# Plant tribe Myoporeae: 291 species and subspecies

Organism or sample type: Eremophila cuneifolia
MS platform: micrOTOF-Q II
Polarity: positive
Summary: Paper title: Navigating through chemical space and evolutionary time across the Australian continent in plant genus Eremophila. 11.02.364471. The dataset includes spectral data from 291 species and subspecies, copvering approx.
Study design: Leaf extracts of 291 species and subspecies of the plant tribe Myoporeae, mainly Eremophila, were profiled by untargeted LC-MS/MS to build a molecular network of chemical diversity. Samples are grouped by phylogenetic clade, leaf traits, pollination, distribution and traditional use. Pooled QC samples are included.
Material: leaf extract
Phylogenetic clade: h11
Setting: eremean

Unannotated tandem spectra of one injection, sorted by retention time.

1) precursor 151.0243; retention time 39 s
66.0188 [35.89]
67.0192 [7.96]
68.9817 [100.00]
69.9831 [14.60]
70.9808 [6.64]
82.0130 [31.54]
82.0477 [3.96]
84.0142 [5.08]
86.9920 [32.18]
87.9914 [4.15]
88.9897 [3.32]
96.9891 [12.30]
100.0228 [3.71]
101.0344 [2.49]
105.0016 [5.81]
110.0100 [43.07]
111.0108 [10.94]
112.0073 [4.30]
128.0205 [34.23]
129.0211 [3.91]
130.0186 [5.81]
146.0259 [2.49]

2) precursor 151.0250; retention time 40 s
66.0193 [25.61]
67.0211 [2.33]
68.0152 [3.67]
68.9821 [100.00]
69.9828 [11.01]
70.9788 [12.23]
82.0133 [16.49]
83.0115 [3.78]
84.0115 [2.38]
86.9931 [22.74]
88.9912 [3.58]
96.9870 [10.35]
100.0216 [4.67]
110.0099 [33.67]
111.0079 [9.31]
112.0048 [5.19]
128.0189 [20.00]
129.0186 [3.03]
130.0188 [3.49]

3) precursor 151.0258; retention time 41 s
66.0187 [24.89]
67.0197 [3.68]
68.0149 [2.54]
68.9819 [100.00]
69.9821 [12.41]
70.9800 [11.09]
82.0136 [25.71]
83.0145 [3.28]
84.0143 [3.43]
86.9939 [19.80]
87.9923 [3.04]
88.9892 [3.86]
96.9880 [12.00]
97.9923 [2.71]
100.0254 [3.00]
105.0032 [5.78]
110.0083 [49.93]
111.0111 [7.35]
112.0059 [4.85]
128.0177 [24.10]
129.0201 [3.34]
130.0158 [3.00]

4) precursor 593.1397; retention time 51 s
85.0284 [3.33]
295.0442 [3.33]
399.0240 [2.57]
459.0381 [2.93]
593.1476 [100.00]

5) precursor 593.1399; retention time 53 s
222.0685 [4.60]
297.1344 [4.51]
593.1444 [100.00]

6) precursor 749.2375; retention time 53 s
149.0584 [8.18]
163.0597 [4.23]
167.0690 [7.81]
177.0563 [11.11]
178.0574 [2.17]
179.0692 [2.09]
195.0654 [100.00]
196.0670 [11.25]
197.0802 [2.68]
213.0758 [82.71]
214.0806 [7.71]
357.1223 [3.24]
375.1289 [3.78]

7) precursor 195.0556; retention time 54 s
53.0387 [3.36]
65.0380 [3.14]
77.0375 [50.68]
78.0426 [4.80]
79.0540 [14.40]
81.0321 [7.29]
81.0691 [12.79]
91.0550 [62.99]
93.0695 [51.71]
95.0482 [6.59]
103.0547 [33.96]
105.0445 [4.50]
105.0725 [6.29]
107.0464 [7.20]
113.0746 [3.67]
121.0230 [3.97]
121.0650 [100.00]
122.0678 [6.59]
131.0490 [6.55]
149.0613 [27.54]
150.0641 [3.62]
159.0590 [3.54]

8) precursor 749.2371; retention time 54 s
149.0598 [9.95]
163.0610 [3.47]
167.0711 [6.58]
177.0555 [13.05]
195.0652 [100.00]
196.0695 [10.97]
197.0773 [3.41]
213.0756 [88.13]
214.0801 [7.26]
325.1145 [2.35]
339.1087 [3.00]
357.1168 [3.65]
375.1247 [3.06]

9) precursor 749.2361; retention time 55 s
149.0602 [6.95]
163.0597 [2.44]
167.0697 [6.05]
177.0563 [10.08]
179.0711 [2.34]
195.0652 [100.00]
196.0678 [9.91]
197.0775 [2.88]
213.0761 [82.67]
214.0788 [10.36]
357.1167 [4.73]
375.1240 [3.76]

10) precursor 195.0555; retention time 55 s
67.0612 [3.02]
77.0389 [51.37]
78.0440 [8.06]
79.0544 [11.26]
81.0332 [8.06]
81.0695 [15.25]
91.0556 [56.93]
93.0692 [39.28]
94.0752 [2.56]
95.0490 [4.39]
103.0535 [30.44]
104.0567 [3.80]
105.0422 [4.85]
105.0691 [11.72]
107.0497 [5.36]
109.0663 [2.75]
111.0695 [3.07]
120.0577 [2.70]
121.0651 [100.00]
122.0667 [9.75]
131.0489 [8.29]
149.0609 [21.61]

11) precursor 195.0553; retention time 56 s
77.0375 [45.87]
79.0530 [18.59]
81.0334 [7.40]
81.0692 [12.08]
91.0543 [45.46]
92.0580 [3.31]
93.0695 [43.26]
94.0718 [3.42]
95.0494 [3.42]
103.0540 [25.10]
105.0444 [8.85]
105.0691 [8.07]
107.0515 [3.05]
109.0639 [4.79]
119.0514 [3.20]
121.0644 [100.00]
122.0678 [8.33]
123.0765 [3.16]
131.0457 [7.18]
132.0477 [2.97]
149.0600 [30.22]
159.0465 [3.16]

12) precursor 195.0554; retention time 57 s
77.0377 [47.90]
78.0418 [3.70]
79.0531 [19.07]
81.0356 [5.08]
81.0693 [22.85]
91.0550 [59.81]
91.1021 [3.17]
92.0575 [4.07]
93.0694 [40.92]
94.0762 [3.38]
95.0483 [4.88]
103.0545 [30.96]
104.0572 [5.29]
105.0457 [8.50]
105.0681 [12.16]
107.0464 [6.99]
109.0705 [4.39]
121.0646 [100.00]
122.0662 [14.36]
131.0500 [7.32]
135.0820 [6.30]
149.0617 [25.00]

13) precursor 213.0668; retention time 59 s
67.0504 [7.08]
77.0387 [18.88]
79.0552 [5.90]
81.0363 [8.80]
81.0692 [38.31]
91.0550 [30.69]
92.0633 [7.29]
93.0694 [26.93]
103.0521 [17.38]
105.0421 [6.01]
105.0712 [7.83]
107.0444 [5.36]
119.0578 [5.36]
121.0656 [100.00]
122.0688 [5.80]
131.0477 [6.65]
133.0648 [9.55]
137.0591 [7.62]
149.0584 [27.25]

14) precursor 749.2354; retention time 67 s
149.0592 [8.14]
163.0650 [3.78]
167.0690 [10.21]
177.0568 [11.04]
178.0580 [2.30]
195.0654 [100.00]
196.0728 [5.41]
197.0749 [4.02]
213.0766 [89.99]
214.0820 [9.56]
339.0974 [5.49]
357.1193 [4.39]
375.1294 [3.88]

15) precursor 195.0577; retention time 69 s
65.0362 [3.88]
77.0382 [38.16]
78.0410 [3.15]
79.0517 [12.87]
81.0326 [5.36]
81.0692 [16.96]
82.0692 [2.57]
91.0538 [50.98]
93.0699 [30.18]
95.0526 [3.46]
103.0546 [28.71]
105.0415 [4.10]
105.0683 [6.20]
107.0465 [3.41]
120.0935 [3.41]
121.0648 [100.00]
122.0676 [6.62]
131.0555 [3.36]
149.0600 [26.34]
149.1043 [3.73]
150.0643 [2.78]
159.0389 [4.51]

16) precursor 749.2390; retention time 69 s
149.0590 [9.33]
163.0646 [4.03]
167.0681 [7.30]
177.0576 [5.59]
195.0659 [100.00]
196.0696 [9.75]
197.0816 [2.05]
213.0760 [85.16]
214.0774 [11.23]
325.1162 [2.14]
339.1129 [2.37]
357.1156 [3.34]
375.1277 [2.72]

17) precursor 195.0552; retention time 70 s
65.0382 [2.90]
66.0484 [2.39]
77.0385 [33.86]
78.0418 [3.71]
79.0535 [6.60]
81.0324 [7.97]
81.0684 [12.95]
91.0535 [45.21]
92.0557 [6.13]
93.0695 [37.57]
95.0484 [4.26]
103.0559 [21.95]
104.0643 [2.98]
105.0409 [4.90]
105.0645 [3.32]
107.0508 [2.90]
109.0624 [2.90]
121.0641 [100.00]
122.0694 [7.42]
131.0475 [6.35]
149.0617 [21.44]
150.0580 [2.68]

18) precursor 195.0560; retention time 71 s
65.0443 [3.38]
77.0379 [58.59]
79.0549 [15.70]
81.0342 [3.64]
81.0700 [14.61]
91.0537 [53.17]
92.0574 [5.64]
93.0691 [47.44]
94.0738 [3.69]
95.0476 [4.77]
97.0607 [4.46]
103.0525 [28.61]
103.0989 [3.44]
105.0457 [4.57]
105.0675 [4.41]
107.0502 [4.26]
119.0476 [3.49]
121.0649 [100.00]
122.0699 [11.38]
131.0475 [11.02]
149.0609 [28.98]
177.0574 [5.69]

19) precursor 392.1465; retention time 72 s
79.0538 [4.46]
85.0252 [5.24]
109.0509 [3.30]
121.0666 [11.32]
145.0485 [4.46]
149.0595 [100.00]
150.0612 [13.59]
159.0385 [4.33]
161.0653 [3.62]
167.0730 [17.59]
177.0543 [58.11]
178.0542 [7.64]
179.0683 [6.02]
195.0662 [49.80]
196.0646 [8.60]
213.0730 [5.76]
219.0668 [3.75]

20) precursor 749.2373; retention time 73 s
149.0604 [7.45]
163.0586 [3.09]
167.0713 [6.43]
177.0553 [11.46]
195.0654 [100.00]
196.0711 [9.99]
213.0759 [82.18]
214.0784 [8.93]
325.1106 [2.65]
339.1100 [2.59]
357.1188 [3.91]
375.1292 [2.25]

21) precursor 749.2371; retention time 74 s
149.0597 [7.51]
163.0587 [2.33]
167.0713 [5.11]
177.0551 [11.41]
195.0652 [100.00]
196.0674 [8.95]
213.0759 [79.25]
214.0793 [8.45]
339.1035 [2.17]
357.1170 [3.65]
375.1307 [2.09]

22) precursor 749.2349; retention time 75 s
149.0617 [7.59]
163.0597 [2.20]
167.0698 [6.54]
177.0546 [12.20]
195.0652 [100.00]
196.0680 [11.82]
213.0760 [85.40]
214.0784 [11.44]
325.1117 [2.78]
339.1089 [2.38]
357.1223 [4.20]
375.1308 [2.14]

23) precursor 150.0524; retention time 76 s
65.0412 [5.25]
67.0186 [3.94]
77.0390 [100.00]
78.0441 [9.69]
79.0527 [12.54]
81.0342 [9.47]
91.0538 [84.57]
92.0589 [5.39]
93.0686 [19.90]
95.0463 [10.13]
96.0474 [5.18]
103.0574 [10.13]
105.0441 [16.32]
105.0665 [7.73]
107.0337 [3.94]
121.0656 [29.15]
122.0701 [5.03]
134.0368 [5.18]

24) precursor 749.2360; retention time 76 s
149.0600 [7.26]
163.0590 [3.45]
167.0703 [6.12]
177.0547 [11.04]
195.0651 [100.00]
196.0685 [8.48]
213.0762 [77.69]
214.0786 [9.11]
325.1170 [2.31]
339.1062 [2.24]
357.1172 [4.66]
375.1308 [2.79]

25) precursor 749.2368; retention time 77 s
149.0595 [7.47]
163.0602 [3.62]
167.0705 [6.43]
177.0557 [10.11]
195.0652 [100.00]
196.0690 [10.02]
213.0755 [80.52]
214.0793 [10.62]
339.1038 [3.11]
357.1174 [3.65]
375.1259 [2.59]

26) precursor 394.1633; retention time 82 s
85.0262 [5.38]
109.0645 [8.79]
122.0659 [5.17]
135.0804 [15.10]
149.0604 [29.15]
151.0775 [19.34]
161.0599 [9.62]
167.0719 [9.41]
177.0556 [23.06]
178.0604 [9.83]
178.0954 [6.51]
179.0705 [100.00]
180.0724 [16.54]
181.0683 [5.27]
195.0633 [17.58]
196.0718 [8.69]
197.0812 [14.99]
215.0931 [34.23]

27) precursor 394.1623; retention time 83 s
81.0649 [5.29]
85.0306 [9.45]
109.0707 [4.68]
127.0392 [6.33]
133.0610 [13.10]
135.0819 [18.82]
149.0632 [14.05]
150.0597 [6.85]
151.0726 [11.10]
153.0546 [4.60]
161.0600 [24.80]
162.0650 [5.90]
169.0828 [5.38]
177.0544 [19.08]
179.0708 [100.00]
180.0712 [10.15]
195.0626 [10.75]
196.0918 [4.51]
197.0800 [13.96]
197.1216 [6.51]
215.0298 [5.81]
215.0905 [14.39]

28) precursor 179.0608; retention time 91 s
77.0406 [26.05]
79.0540 [73.05]
81.0693 [12.47]
90.0461 [15.78]
91.0553 [22.63]
93.0664 [8.17]
103.0533 [45.26]
105.0410 [10.38]
105.0705 [100.00]
106.0707 [15.34]
107.0475 [9.49]
115.0559 [12.92]
118.0408 [21.41]
119.0456 [11.48]
125.0254 [12.25]
133.0639 [60.50]
135.0838 [10.38]
136.0569 [6.84]
138.0333 [6.95]
161.0593 [26.71]
162.0585 [7.17]
163.0619 [11.48]

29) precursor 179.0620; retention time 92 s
77.0366 [33.06]
78.0424 [8.92]
79.0550 [52.15]
81.0675 [24.13]
90.0440 [14.40]
91.0552 [23.02]
92.0567 [5.27]
94.0392 [4.97]
103.0550 [27.39]
105.0696 [100.00]
106.0730 [8.72]
107.0513 [8.52]
115.0531 [12.57]
118.0418 [12.48]
125.0212 [6.79]
133.0654 [27.27]
135.0832 [14.20]
161.0615 [37.52]

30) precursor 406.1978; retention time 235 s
81.0670 [4.81]
85.0253 [4.72]
85.0640 [58.59]
111.0430 [11.13]
119.0892 [5.19]
121.1000 [5.00]
131.0872 [12.83]
145.1041 [12.26]
149.0962 [11.04]
163.1092 [8.49]
165.1026 [7.83]
167.0750 [4.90]
167.1075 [19.53]
191.1046 [37.08]
192.1103 [7.73]
197.1390 [6.70]
207.1427 [5.85]
209.1163 [100.00]
210.1211 [15.66]
210.1786 [6.60]
227.1290 [48.95]
228.1263 [6.60]

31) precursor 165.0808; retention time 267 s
67.0534 [20.43]
77.0365 [8.70]
79.0535 [11.85]
90.0459 [5.33]
91.0533 [21.41]
94.0777 [10.87]
95.0847 [100.00]
104.0672 [6.74]
105.0673 [10.65]
117.0680 [6.63]

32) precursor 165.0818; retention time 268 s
65.0365 [5.94]
67.0520 [15.80]
77.0391 [12.94]
79.0546 [8.17]
81.0661 [6.36]
91.0574 [8.38]
93.0703 [19.09]
95.0853 [100.00]
96.0885 [5.30]
103.0552 [6.89]
119.0838 [9.86]
121.0991 [6.05]
135.0571 [8.27]

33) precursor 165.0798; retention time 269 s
67.0552 [11.52]
77.0367 [5.98]
79.0533 [9.20]
80.0697 [4.64]
91.0534 [11.69]
93.0710 [11.25]
95.0857 [100.00]
96.0887 [4.46]
105.0677 [5.27]
119.0795 [6.34]

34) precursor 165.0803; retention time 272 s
67.0555 [16.72]
79.0559 [14.51]
89.0365 [10.82]
91.0546 [15.99]
93.0676 [15.25]
95.0851 [100.00]
96.0942 [7.67]
103.0525 [5.55]
117.0830 [5.55]
119.0842 [8.04]

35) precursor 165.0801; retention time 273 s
67.0546 [27.10]
77.0381 [14.12]
79.0538 [10.74]
91.0528 [12.89]
93.0697 [9.52]
95.0858 [100.00]
96.0884 [7.83]
107.0477 [3.99]
119.0866 [17.72]
120.0851 [4.07]

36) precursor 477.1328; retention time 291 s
97.0304 [11.33]
123.0435 [12.02]
124.0442 [5.81]
135.0428 [5.32]
163.0396 [100.00]
164.0389 [9.95]
165.0510 [6.40]
181.0486 [7.78]
187.0705 [4.83]
325.0906 [11.92]

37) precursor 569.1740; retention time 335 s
85.0256 [3.07]
145.0320 [5.18]
147.0735 [4.64]
149.0573 [3.23]
163.0427 [2.75]
177.0545 [100.00]
178.0574 [12.40]
195.0627 [18.43]
197.0700 [2.86]
213.0755 [6.90]
339.1109 [3.34]

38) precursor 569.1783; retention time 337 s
177.0556 [100.00]
178.0543 [17.92]
195.0659 [26.34]
196.0667 [3.88]
213.0798 [9.34]
214.0749 [3.57]
249.1033 [2.55]
267.1263 [2.96]
316.0864 [2.55]
339.1017 [3.52]
371.1638 [3.37]
389.1214 [6.28]

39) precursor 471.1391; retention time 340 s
71.0491 [17.49]
75.0412 [2.52]
85.0286 [36.33]
86.0351 [2.36]
103.0406 [3.10]
129.0547 [24.46]
145.0259 [3.41]
147.0663 [8.01]
163.0385 [100.00]
164.0418 [10.25]
181.0458 [3.91]
201.0599 [2.63]
325.0989 [5.53]

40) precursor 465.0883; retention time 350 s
69.0320 [6.21]
85.0288 [13.43]
97.0264 [5.08]
127.0408 [6.05]
137.1292 [6.31]
145.0493 [3.64]
155.1450 [3.91]
172.1353 [2.62]
173.1498 [3.10]
303.0480 [100.00]
304.0551 [10.91]
305.0623 [5.67]

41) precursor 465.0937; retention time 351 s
71.0480 [3.80]
85.0289 [10.57]
91.0366 [3.49]
97.0299 [5.03]
127.0396 [5.08]
137.1330 [5.49]
143.0844 [4.00]
145.0475 [7.80]
155.1442 [2.77]
163.1041 [2.51]
173.1517 [5.29]
263.0784 [2.62]
303.0492 [100.00]
304.0526 [22.94]
304.0947 [6.82]

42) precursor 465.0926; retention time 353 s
69.0316 [4.04]
85.0275 [12.20]
97.0302 [6.51]
127.0411 [9.43]
137.1427 [6.74]
145.0511 [4.49]
155.1463 [3.74]
173.1568 [7.18]
202.0428 [4.94]
299.1741 [4.71]
303.0495 [100.00]
303.1808 [3.97]
304.0538 [24.18]
361.1907 [4.04]

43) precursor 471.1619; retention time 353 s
71.0486 [29.30]
72.0506 [2.05]
85.0285 [30.08]
86.0294 [5.40]
111.0441 [3.03]
129.0552 [23.99]
147.0644 [6.77]
163.0394 [100.00]
164.0427 [7.99]
165.0450 [2.02]
181.0471 [2.88]
217.0538 [2.15]
325.0952 [15.33]
326.0930 [2.59]

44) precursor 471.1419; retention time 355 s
71.0492 [25.98]
85.0288 [37.74]
129.0553 [25.32]
129.0880 [2.82]
147.0657 [11.40]
163.0395 [100.00]
164.0428 [7.07]
165.0428 [2.14]
181.0487 [4.41]
309.0967 [2.53]
325.0973 [10.49]
326.0833 [2.14]

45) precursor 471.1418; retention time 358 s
71.0492 [29.74]
85.0282 [40.16]
86.0309 [2.06]
127.0381 [3.53]
129.0565 [20.47]
147.0668 [9.65]
163.0394 [100.00]
164.0438 [8.43]
181.0530 [3.15]
309.0954 [2.46]
325.0905 [16.49]
326.1051 [2.26]

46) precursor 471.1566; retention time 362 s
71.0486 [36.60]
72.0546 [2.06]
75.0433 [2.52]
85.0293 [42.43]
129.0549 [22.01]
130.0505 [2.45]
147.0657 [8.56]
149.0581 [2.37]
163.0397 [100.00]
164.0422 [15.26]
181.0489 [3.13]
191.0356 [2.40]
325.0901 [18.44]
326.0912 [3.06]

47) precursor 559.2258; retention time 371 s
93.0699 [6.71]
121.1110 [6.61]
137.0944 [10.49]
137.1396 [8.39]
149.0609 [15.43]
149.0947 [16.78]
155.1065 [15.95]
167.1059 [43.65]
168.1129 [6.93]
177.0560 [100.00]
178.0547 [13.01]
183.1030 [8.71]
185.1259 [11.76]
195.0627 [34.94]
196.0632 [7.98]
315.1609 [10.71]
325.1484 [7.76]
331.1467 [15.32]
343.1529 [31.59]
344.1636 [9.66]
361.1678 [26.66]
362.1610 [9.44]

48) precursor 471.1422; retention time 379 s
71.0473 [10.12]
85.0288 [12.37]
109.0286 [5.18]
129.0510 [4.60]
135.0396 [5.60]
163.0370 [100.00]
164.0450 [11.46]
454.2133 [4.10]

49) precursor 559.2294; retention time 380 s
95.0850 [5.99]
109.0998 [5.88]
121.1002 [12.94]
149.0599 [25.93]
149.0960 [27.32]
155.1068 [29.61]
167.0696 [18.76]
167.1061 [68.16]
168.1086 [6.30]
177.0549 [100.00]
178.0576 [14.11]
183.0993 [6.26]
185.1196 [19.08]
195.0660 [54.93]
196.0664 [9.35]
297.1464 [8.82]
325.1404 [12.67]
331.1476 [10.16]
343.1533 [33.57]
344.1613 [7.59]
361.1627 [21.17]
379.1749 [10.26]

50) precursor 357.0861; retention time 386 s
123.0485 [7.65]
131.0527 [12.17]
135.0426 [5.50]
137.0211 [4.91]
157.0647 [6.09]
163.0388 [100.00]
164.0498 [8.44]
175.0414 [17.08]
176.0436 [6.67]
177.0536 [48.10]
178.0576 [9.32]
183.0479 [5.59]
205.0577 [7.36]
213.1282 [6.87]
226.0845 [5.89]
235.0590 [7.46]
247.0740 [6.38]
265.0838 [9.32]
293.0807 [7.36]
294.0885 [5.40]
295.7175 [5.30]
311.0866 [9.62]

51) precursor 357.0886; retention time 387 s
105.0701 [8.61]
117.0312 [6.12]
123.0426 [16.37]
135.0409 [7.46]
137.0336 [5.93]
145.0292 [10.91]
145.0780 [6.79]
159.0433 [15.21]
163.0401 [100.00]
164.0435 [12.92]
175.0396 [46.70]
177.0546 [62.21]
203.0311 [9.38]
221.0405 [8.14]
225.0898 [10.43]
236.0592 [7.75]
237.0861 [9.19]
247.0728 [12.82]
265.0869 [12.73]
283.0992 [6.60]
293.0809 [6.22]
311.0910 [19.81]

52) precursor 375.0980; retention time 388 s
95.0849 [4.32]
103.0598 [4.21]
109.1004 [18.96]
119.0849 [6.13]
121.0668 [12.71]
123.0820 [3.84]
135.1169 [19.90]
137.0932 [3.46]
145.0289 [4.51]
149.0610 [27.83]
159.0463 [3.91]
163.0392 [100.00]
164.0411 [13.35]
175.1477 [9.25]
177.0567 [32.98]
181.0521 [10.94]
193.1556 [8.95]
195.0647 [3.87]
211.1684 [14.71]
212.1738 [4.81]
265.0878 [3.08]
293.0793 [6.17]

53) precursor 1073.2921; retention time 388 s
151.1422 [2.96]
163.0386 [31.42]
164.0414 [5.48]
177.0540 [23.65]
177.0916 [3.97]
181.0520 [10.23]
182.0482 [6.04]
195.0693 [10.39]
325.0883 [5.48]
339.0985 [3.13]
357.0970 [94.92]
358.1003 [19.68]
359.1112 [4.08]
375.1055 [100.00]
376.1065 [23.47]
377.1149 [6.04]
378.1477 [3.52]
462.6604 [3.41]
519.1407 [3.91]
537.1558 [7.10]
538.1600 [4.47]
539.1420 [3.13]

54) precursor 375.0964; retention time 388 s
85.0305 [3.87]
103.0535 [3.87]
105.0682 [3.41]
109.1010 [8.86]
119.0845 [3.51]
121.0649 [16.28]
123.0800 [3.94]
135.1170 [10.67]
145.0254 [3.71]
145.0485 [3.38]
149.0584 [29.81]
159.0480 [6.30]
163.0395 [100.00]
164.0438 [13.33]
175.0365 [4.66]
175.1502 [9.33]
177.0555 [30.49]
181.0479 [9.72]
193.1576 [9.12]
195.0651 [6.79]
211.1680 [7.95]
293.0823 [6.63]

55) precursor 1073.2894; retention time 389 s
163.0378 [34.40]
164.0426 [2.97]
177.0580 [13.35]
178.0654 [2.87]
181.0497 [8.85]
195.0636 [19.57]
197.0798 [2.87]
357.0966 [73.00]
358.0936 [15.98]
375.1064 [100.00]
375.2653 [4.26]
376.1107 [16.94]
376.2044 [3.54]
377.1235 [11.15]
519.1686 [3.49]
530.4742 [3.92]
536.1226 [2.39]
537.1603 [6.12]
537.2387 [3.49]
539.1550 [2.34]

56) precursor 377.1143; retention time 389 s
81.0746 [7.45]
107.0555 [4.15]
121.0623 [8.75]
131.0469 [5.46]
135.0456 [5.29]
149.0590 [23.13]
159.0377 [10.46]
161.0575 [6.48]
163.0393 [100.00]
164.0403 [17.68]
175.0399 [5.23]
176.0434 [4.26]
177.0550 [34.62]
178.0609 [4.66]
179.0716 [8.64]
181.0524 [12.73]
182.0457 [4.38]
195.0647 [5.86]
197.0735 [4.43]
269.0761 [4.61]
302.1367 [4.32]
311.0992 [4.55]

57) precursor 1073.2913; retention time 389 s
163.0387 [52.00]
164.0449 [4.22]
177.0542 [18.74]
181.0511 [10.95]
195.0654 [18.74]
197.0785 [2.71]
325.0963 [2.81]
339.0855 [3.31]
357.0946 [99.90]
358.1085 [18.58]
359.1099 [5.42]
375.1052 [100.00]
376.1093 [17.08]
377.1257 [9.14]
535.1601 [2.81]
537.1466 [7.08]
538.1836 [3.87]

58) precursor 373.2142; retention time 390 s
81.0683 [5.87]
95.0884 [10.86]
109.0639 [4.41]
109.1025 [11.98]
119.0830 [6.88]
121.0633 [11.78]
135.0426 [5.62]
135.1168 [32.76]
136.1211 [4.80]
137.1019 [5.23]
149.0590 [31.62]
159.0417 [6.20]
163.0403 [100.00]
164.0418 [8.14]
173.0563 [5.28]
175.0379 [7.76]
175.1460 [9.50]
177.0545 [44.51]
181.0511 [13.18]
193.1600 [19.87]
211.1700 [19.34]
265.0849 [5.77]

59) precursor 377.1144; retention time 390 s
81.0707 [7.63]
93.0692 [6.15]
103.0532 [4.44]
121.0669 [6.84]
133.0659 [4.73]
133.0941 [3.93]
135.0482 [4.50]
149.0599 [23.23]
150.0599 [10.88]
151.0763 [5.47]
159.0441 [4.95]
161.0619 [7.35]
163.0395 [100.00]
164.0393 [19.70]
175.0395 [3.99]
177.0555 [36.11]
178.0594 [6.77]
179.0657 [12.59]
181.0497 [7.01]
182.0520 [4.27]
196.0770 [4.10]
210.0947 [3.87]

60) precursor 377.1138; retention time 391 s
81.0703 [8.08]
121.0641 [19.35]
133.0611 [9.55]
139.1214 [4.14]
145.0257 [4.07]
149.0599 [36.04]
150.0637 [7.26]
151.0741 [8.78]
159.0426 [7.07]
161.0596 [7.13]
163.0390 [100.00]
164.0436 [24.89]
175.0383 [4.71]
177.0570 [32.98]
178.0582 [5.03]
179.0761 [7.64]
181.0492 [23.05]
197.0716 [4.07]
198.0777 [4.01]
235.0571 [4.46]
283.0939 [4.01]
339.0941 [4.97]

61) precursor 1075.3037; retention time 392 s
163.0394 [36.57]
164.0434 [7.02]
177.0551 [27.49]
179.0680 [6.23]
181.0500 [23.18]
195.0644 [19.53]
196.0613 [4.40]
197.0783 [12.06]
325.1118 [5.69]
341.1819 [3.91]
357.0952 [88.18]
358.1029 [18.54]
359.1110 [9.30]
375.1090 [100.00]
376.1104 [32.28]
377.1216 [31.35]
378.1434 [5.73]
521.1700 [3.26]
522.4970 [3.31]
537.1716 [6.77]
538.1815 [3.31]
539.1772 [11.61]

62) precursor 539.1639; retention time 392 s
81.0691 [5.71]
109.0638 [4.57]
145.0623 [3.99]
149.0600 [3.68]
149.1117 [3.58]
151.0741 [13.28]
161.0642 [10.69]
163.0399 [55.13]
164.0421 [13.07]
169.0801 [3.89]
177.0557 [19.09]
179.0697 [100.00]
180.0783 [5.97]
181.0494 [67.68]
182.0550 [14.88]
195.0664 [5.34]
197.0802 [52.15]
198.0811 [7.83]
199.0945 [3.94]
275.1362 [2.96]
358.0863 [3.58]
359.1053 [4.67]

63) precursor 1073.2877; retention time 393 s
163.0383 [38.40]
164.0423 [6.56]
167.0862 [2.16]
177.0537 [21.04]
181.0512 [12.21]
195.0661 [15.83]
325.0878 [4.98]
339.1000 [2.04]
357.0963 [76.95]
358.0969 [17.09]
359.1082 [3.99]
360.1113 [2.41]
375.1084 [100.00]
376.1138 [16.16]
377.1275 [9.06]
519.1387 [2.72]
521.1672 [2.87]
537.1638 [6.21]
538.1490 [3.89]
538.2358 [3.31]
539.1691 [4.24]
